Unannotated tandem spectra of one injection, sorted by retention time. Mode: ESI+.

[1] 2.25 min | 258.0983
112.0317(10.80)
125.0699(14.45)
126.0430(13.08)
135.0608(6.51)
147.0649(4.56)
155.1667(3.98)
198.2233(7.24)
213.0822(7.53)
214.0853(4.95)
221.9376(8.47)
223.1610(14.93)
226.1526(18.89)
240.2181(57.47)
241.1397(100.00)

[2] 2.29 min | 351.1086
162.1729(8.34)
163.1401(8.33)
171.0980(24.11)
210.1285(100.00)
211.1029(46.92)
218.1570(33.18)
267.2057(7.61)
293.1981(12.99)
303.2611(20.70)
305.3391(14.78)
308.1691(31.01)
331.3643(49.12)
332.2965(50.83)
333.2064(67.87)

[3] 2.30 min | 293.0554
197.0742(39.60)
215.0594(100.00)
243.0327(16.88)
261.0143(99.66)
275.0558(58.69)

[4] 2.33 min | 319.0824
110.0650(100.00)
111.0682(14.61)
137.1686(9.42)
163.1162(38.72)
164.1223(15.83)
271.1691(16.16)
272.1744(32.72)
273.1792(13.40)
291.8474(9.32)

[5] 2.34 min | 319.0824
157.1329(10.34)
163.1692(23.46)
199.2443(17.20)
243.2090(11.51)
258.8710(13.65)
271.2550(29.20)
272.2561(42.38)
273.1439(23.13)
274.8534(11.80)
287.2624(14.79)
299.1504(30.83)
300.1400(85.16)
301.1250(100.00)
302.1283(32.18)

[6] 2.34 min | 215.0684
71.0503(5.99)
83.0813(18.20)
97.0781(8.58)
101.0549(23.78)
119.0482(100.00)
165.0291(11.63)
197.0100(6.27)

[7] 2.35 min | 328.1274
89.0504(7.81)
114.0106(12.66)
133.0747(27.66)
133.9896(20.59)
177.1211(13.55)
178.0739(12.56)
222.1036(9.28)
240.1144(11.61)
268.1890(5.64)
283.1872(12.95)
284.1887(5.72)
293.2153(14.27)
310.1923(22.79)
311.1844(100.00)

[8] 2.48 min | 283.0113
89.0500(49.70)
133.0484(85.45)
177.0634(100.00)
181.1606(4.70)
195.1586(23.91)
209.0730(4.71)
221.0325(7.86)
223.1082(4.45)
239.1246(15.61)
251.2598(6.41)
265.1578(19.85)
266.0675(5.13)

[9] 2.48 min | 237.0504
104.1233(11.41)
112.9862(3.87)
119.0266(26.73)
133.0544(3.30)
162.0720(5.04)
163.2102(5.39)
173.0787(7.78)
178.9875(3.27)
191.1071(7.40)
201.2283(5.92)
205.0244(100.00)
219.1040(37.06)
220.0742(8.71)

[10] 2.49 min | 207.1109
109.1140(8.00)
121.0917(27.25)
125.0509(8.70)
131.1722(32.28)
133.1091(25.71)
143.0331(52.39)
147.0764(49.44)
161.1938(28.78)
165.1593(18.97)
165.8447(13.06)
175.0446(6.44)
177.0774(10.64)
179.0383(41.06)
189.1147(100.00)

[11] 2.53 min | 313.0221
181.0867(100.00)
183.1107(33.53)
195.0654(55.56)
226.9923(39.12)
231.0389(63.93)
237.0977(28.34)
238.1549(49.97)
253.0621(65.84)
255.1050(42.40)
267.1615(20.91)
269.0930(50.93)
281.0782(56.04)
295.1962(83.74)
296.1472(21.32)

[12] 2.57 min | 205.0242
85.0919(5.00)
109.1240(7.23)
131.1482(24.30)
143.1871(6.29)
145.0638(9.37)
149.1095(17.37)
159.1290(9.56)
163.0980(9.50)
167.1811(4.36)
172.1829(100.00)
173.1103(19.03)
187.1724(23.71)
188.1289(30.83)

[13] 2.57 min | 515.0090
104.9924(32.74)
186.9959(100.00)
268.9992(47.95)

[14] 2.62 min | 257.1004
111.0300(8.88)
131.1193(11.89)
155.1327(29.89)
159.0868(100.00)
175.0476(39.03)
183.1799(5.70)
193.2071(10.99)
197.1125(15.36)
199.0227(6.38)
215.2305(4.89)
221.0869(10.68)
225.1279(17.30)
239.0714(34.58)
239.9791(9.26)

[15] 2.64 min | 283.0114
89.0231(74.71)
133.0505(91.02)
177.1148(100.00)
195.1350(28.88)
201.1159(13.83)
208.2345(14.76)
209.0815(12.60)
221.0958(9.84)
223.1919(15.47)
225.0828(7.83)
239.1447(20.46)
250.1341(7.66)
265.1500(33.76)
266.1090(10.42)

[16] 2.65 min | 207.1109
107.0690(7.02)
111.1287(8.69)
121.1222(55.57)
131.1330(100.00)
132.9795(69.96)
137.1185(15.45)
143.1458(6.93)
147.1313(14.04)
151.1392(10.49)
164.1466(27.63)
171.1644(5.11)
179.0854(56.88)
189.2262(73.84)
190.1649(12.77)

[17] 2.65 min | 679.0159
104.9923(11.13)
186.9959(46.92)
268.9992(100.00)

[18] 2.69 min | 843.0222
514.9644(17.88)
596.9991(4.83)
678.0006(5.34)
679.0101(100.00)
760.9616(39.62)

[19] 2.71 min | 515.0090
104.9923(32.13)
186.9958(100.00)
268.9991(48.07)

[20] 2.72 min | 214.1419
100.1307(27.28)
131.1699(9.11)
151.1923(4.68)
155.1426(9.41)
182.1694(30.68)
185.0755(5.05)
196.1845(100.00)
197.1762(23.79)

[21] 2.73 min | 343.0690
138.0930(11.09)
154.0341(4.42)
181.1500(3.73)
197.0099(10.54)
198.0665(85.56)
211.1453(10.38)
225.0826(4.95)
255.1789(10.64)
261.1714(15.71)
268.1660(14.54)
283.1535(4.56)
301.1158(5.91)
311.0142(100.00)
325.0735(8.99)

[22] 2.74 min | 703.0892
128.9538(8.32)
292.9605(19.53)
350.9828(100.00)
383.0090(23.75)

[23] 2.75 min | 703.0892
350.9888(66.99)
383.0095(100.00)
538.9554(23.84)
620.9709(33.91)

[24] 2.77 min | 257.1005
131.1081(3.91)
155.0780(13.45)
159.0492(100.00)
161.1201(4.31)
175.1444(9.89)
193.0577(3.49)
197.1271(5.45)
215.2120(3.21)
225.0877(6.85)
239.2160(13.65)
240.2255(5.53)

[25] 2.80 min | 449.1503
260.9930(5.38)
337.0245(39.48)
393.0872(100.00)
449.1477(12.10)

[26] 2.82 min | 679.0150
104.9923(11.36)
128.9537(33.18)
133.0856(7.10)
160.0791(3.79)
186.9955(50.34)
268.9991(100.00)
348.2413(3.92)
350.9270(4.26)
351.2482(5.58)
364.2560(3.88)
437.0137(4.99)
465.3039(3.65)
478.2304(4.22)
493.1157(4.94)

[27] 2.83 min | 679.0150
515.0010(100.00)
591.3533(6.51)
594.1595(5.75)
596.4814(13.02)
597.1619(40.82)
619.3225(15.64)
620.8127(9.27)
634.9982(10.83)
636.2996(11.61)
649.7168(6.14)
661.5275(41.53)
662.4946(7.83)
670.2758(7.23)
671.0219(10.63)

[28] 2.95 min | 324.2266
210.1565(3.46)
212.1314(9.56)
249.2165(100.00)
254.1772(15.66)
256.1913(4.27)
292.2355(3.10)
306.1889(9.75)
307.2404(9.38)

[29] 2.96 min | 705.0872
351.0973(4.28)
352.9706(75.78)
383.0699(3.97)
384.2669(9.25)
385.0092(100.00)
493.1317(3.41)
645.0779(7.57)
647.1177(5.64)
669.3925(3.39)
673.2333(3.10)
686.8397(4.10)
687.5554(7.14)

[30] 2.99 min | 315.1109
116.0892(9.62)
121.0646(12.93)
128.9537(10.05)
137.0580(10.72)
187.1122(100.00)
216.8073(9.75)
217.1226(13.65)
227.1437(16.16)
255.1590(29.10)
269.1901(45.98)
273.1839(13.34)
283.0099(13.20)
283.1103(13.66)
297.1841(42.89)

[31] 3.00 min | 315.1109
187.0583(40.75)
217.1090(10.98)
227.2445(7.93)
245.1818(9.67)
255.2080(25.54)
257.1372(9.42)
269.2541(31.57)
273.1023(11.66)
279.1861(12.55)
283.0963(12.74)
287.1822(8.91)
297.1394(100.00)
298.1633(11.97)
315.1107(32.30)

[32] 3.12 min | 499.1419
189.0316(18.96)
198.9927(16.59)
213.0085(12.60)
245.0944(25.17)
331.0867(3.59)
387.0169(30.49)
443.0797(100.00)
499.1421(11.09)

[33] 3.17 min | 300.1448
132.0956(4.67)
172.1536(9.47)
226.2172(5.29)
240.0495(14.78)
241.1815(18.34)
254.1654(6.66)
264.2832(8.89)
265.0413(9.38)
269.1586(5.23)
272.2320(23.55)
281.2345(4.93)
282.1458(69.02)
283.1957(100.00)
286.9871(4.55)

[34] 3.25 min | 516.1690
124.0186(5.42)
133.0864(12.76)
138.1736(4.65)
177.1117(5.48)
189.0361(5.26)
234.2601(6.10)
277.9527(6.11)
317.1699(5.69)
394.3562(4.94)
401.2155(100.00)
443.0807(26.93)
447.9540(5.47)

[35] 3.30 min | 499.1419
189.0315(23.94)
198.9926(19.46)
213.0085(3.09)
245.0943(31.93)
387.0167(30.64)
443.0795(100.00)
499.1414(8.64)

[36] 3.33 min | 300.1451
88.1110(4.18)
212.2212(3.26)
223.1752(1.87)
226.2470(4.39)
244.1889(2.09)
254.2208(3.31)
257.1670(1.89)
264.0782(3.79)
265.3060(2.81)
268.2166(9.41)
269.2901(20.35)
282.1237(16.25)
283.1064(28.61)
300.1430(100.00)

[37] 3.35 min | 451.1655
331.1371(5.51)
387.1656(53.47)
391.1512(3.64)
395.0977(100.00)
433.1271(47.49)

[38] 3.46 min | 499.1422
189.0317(24.84)
198.9928(20.28)
245.0946(33.15)
387.0171(31.81)
443.0800(100.00)
499.1423(8.67)

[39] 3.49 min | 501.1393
189.0315(25.27)
200.9895(19.60)
245.0943(33.84)
389.0141(30.71)
444.0827(5.04)
445.0772(100.00)
501.1385(7.33)

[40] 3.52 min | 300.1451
160.0374(12.76)
167.0658(4.64)
240.1617(8.91)
241.2346(10.28)
242.1460(5.21)
242.9152(5.09)
254.2455(11.52)
256.2570(4.84)
258.2222(4.39)
263.9592(6.40)
265.0583(8.56)
268.1354(11.30)
282.1299(78.42)
283.1476(100.00)

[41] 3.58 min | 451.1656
331.1513(4.21)
387.1917(51.90)
395.0877(100.00)
433.1761(52.64)

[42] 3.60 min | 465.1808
331.1790(4.43)
387.1955(59.67)
409.1475(45.24)
433.1639(100.00)

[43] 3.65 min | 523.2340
351.2133(2.62)
393.1180(2.81)
415.2578(3.30)
435.3166(2.78)
459.1063(4.43)
463.1762(17.42)
465.1819(59.13)
479.2109(3.58)
487.2477(2.97)
491.3716(3.92)
505.1450(22.62)
506.2327(11.65)
514.2975(3.05)
523.2388(100.00)

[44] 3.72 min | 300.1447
159.9943(20.12)
225.2328(5.89)
237.0822(6.46)
240.1412(9.14)
241.1387(5.96)
254.3057(13.92)
255.2439(4.90)
256.2006(4.98)
257.1231(5.60)
265.1779(10.00)
268.1675(7.27)
272.1957(5.34)
282.2530(55.55)
283.1327(100.00)

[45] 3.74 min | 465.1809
331.1023(4.79)
387.1405(62.84)
408.1814(3.10)
409.0866(32.40)
433.1082(100.00)

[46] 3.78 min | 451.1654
331.1492(4.31)
387.1474(52.39)
395.0495(100.00)
433.1155(50.20)

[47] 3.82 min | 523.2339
211.1224(3.46)
279.1419(3.58)
435.4581(7.13)
443.8820(7.32)
461.3635(3.51)
463.2126(7.25)
464.3273(3.56)
465.1270(100.00)
479.1077(3.95)
486.5710(5.22)
504.7629(9.06)
505.4196(19.00)
506.1650(14.48)
514.8483(5.07)

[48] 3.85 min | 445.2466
133.0863(39.37)
134.0896(15.96)
165.0914(22.06)
181.0835(15.08)
224.1068(16.66)
271.2061(40.26)
300.7308(16.04)
313.1642(24.62)
315.1791(23.83)
316.1837(36.75)
341.0187(28.93)
359.0260(17.83)
385.4536(14.21)
445.2443(100.00)

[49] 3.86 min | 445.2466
194.1803(13.83)
237.1355(4.43)
271.1857(7.62)
313.0645(5.63)
357.2612(4.60)
385.0683(10.46)
387.2403(7.03)
399.0186(5.49)
401.2720(5.72)
409.3054(7.35)
426.3091(3.53)
427.2810(65.09)
428.3354(100.00)
429.1193(32.93)

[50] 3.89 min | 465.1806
331.1471(4.14)
387.1981(59.72)
409.1333(38.40)
433.1651(100.00)

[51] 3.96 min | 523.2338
219.2101(3.51)
375.1750(3.08)
393.2714(3.01)
435.1958(3.59)
449.2264(5.55)
463.2415(33.48)
465.1915(100.00)
487.3304(4.23)
491.3074(5.19)
505.0864(21.17)
506.1312(63.87)
513.5547(3.16)
514.8033(14.27)

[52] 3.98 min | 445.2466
385.2033(4.02)
387.2773(3.13)
427.2532(37.94)
428.3446(100.00)
429.1482(10.03)

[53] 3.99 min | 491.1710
393.0317(19.06)
435.0538(26.25)
449.0814(100.00)

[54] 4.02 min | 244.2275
87.0963(14.60)
100.0675(100.00)
104.1336(4.79)
167.1742(6.77)
202.1415(5.48)
212.2150(3.00)
226.2141(92.78)
227.1970(39.61)

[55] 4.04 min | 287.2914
104.0523(8.81)
128.0163(10.88)
147.0641(100.00)
159.1951(3.12)
269.1203(12.28)

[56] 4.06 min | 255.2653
115.0436(100.00)
195.2009(3.29)
209.0797(10.77)
227.0730(6.38)
237.1473(16.30)

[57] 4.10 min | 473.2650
329.1779(3.54)
360.2589(3.63)
409.1476(8.01)
415.3946(3.50)
425.3229(36.96)
455.2291(13.32)
456.1538(5.32)
461.9082(4.24)
467.3997(100.00)

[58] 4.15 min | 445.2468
253.1610(4.01)
315.2148(4.68)
340.9219(3.06)
357.1980(3.50)
385.2271(7.85)
387.0497(7.98)
409.1641(3.31)
427.2054(48.02)
428.3773(100.00)
429.2280(27.86)

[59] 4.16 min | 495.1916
369.2046(14.36)
439.1305(100.00)
439.8721(3.41)

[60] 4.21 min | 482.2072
423.1683(4.01)
426.1963(4.52)
440.3217(9.62)
463.2506(3.88)
464.4007(15.34)
465.1703(100.00)
472.9754(3.80)

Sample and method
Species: Homo sapiens
Acquired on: LTQ Velos ETD
Method: lipidomics LC-MS/MS positive mode
Clinical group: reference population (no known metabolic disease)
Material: cerebrospinal fluid
Project: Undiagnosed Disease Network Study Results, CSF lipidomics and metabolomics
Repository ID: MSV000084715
